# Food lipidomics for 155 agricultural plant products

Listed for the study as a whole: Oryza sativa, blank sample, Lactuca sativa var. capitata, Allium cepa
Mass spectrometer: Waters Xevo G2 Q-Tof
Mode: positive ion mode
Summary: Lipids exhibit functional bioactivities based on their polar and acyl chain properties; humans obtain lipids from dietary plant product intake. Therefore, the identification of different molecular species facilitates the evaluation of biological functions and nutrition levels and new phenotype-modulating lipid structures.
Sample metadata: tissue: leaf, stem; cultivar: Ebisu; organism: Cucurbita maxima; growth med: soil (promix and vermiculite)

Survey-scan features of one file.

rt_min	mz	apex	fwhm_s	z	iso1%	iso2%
1.19	149.933	9.7e2	15	-	-	-
1.19	201.204	8.4e2	1	-	-	-
1.19	144.986	7.5e2	3	-	-	-
1.19	188.963	7.0e2	4	-	-	-
1.19	324.193	3.8e2	2	-	-	-
1.20	181.124	5.7e2	2	-	-	-
1.20	149.028	5.2e2	2	-	-	-
1.20	391.263	5.1e2	2	-	-	-
1.20	275.196	4.6e2	3	-	-	-
1.20	322.290	1.1e3	2	1	21	-
1.20	694.405	3.4e2	3	-	-	-
1.21	201.208	4.3e2	3	-	-	-
1.21	371.323	6.2e2	1	-	-	-
1.21	161.060	3.7e2	3	-	-	-
1.21	146.980	3.9e2	2	-	-	-
1.22	227.161	3.1e2	2	-	-	-
1.22	279.161	8.8e2	2	-	-	-
1.22	316.319	6.9e2	5	-	-	-
1.22	310.116	6.5e2	2	-	-	-
1.22	308.170	3.2e2	2	-	-	-
1.23	371.328	8.9e2	4	-	-	-
1.23	170.129	4.7e2	7	-	-	-
1.24	322.285	1.1e3	4	-	-	-
1.24	235.049	4.8e2	3	-	-	-
1.24	209.081	4.4e2	2	-	-	-
1.24	414.300	4.0e2	3	-	-	-
1.24	269.205	3.2e2	4	-	-	-
1.24	323.286	4.2e2	4	-	-	-
1.24	155.975	3.5e2	1	-	-	-
1.24	317.288	1.2e3	5	-	-	-
1.24	161.064	7.8e2	3	-	-	-
1.24	298.272	3.0e2	1	-	-	-
1.25	281.160	6.1e2	2	-	-	-
1.25	694.392	3.3e2	2	-	-	-
1.25	267.173	6.8e2	3	-	-	-
1.25	599.397	3.8e2	2	-	-	-
1.25	468.389	3.2e2	1	-	-	-
1.26	147.932	1.0e3	12	-	-	-
1.26	105.002	1.0e3	6	-	-	-
1.26	310.121	5.5e2	3	-	-	-
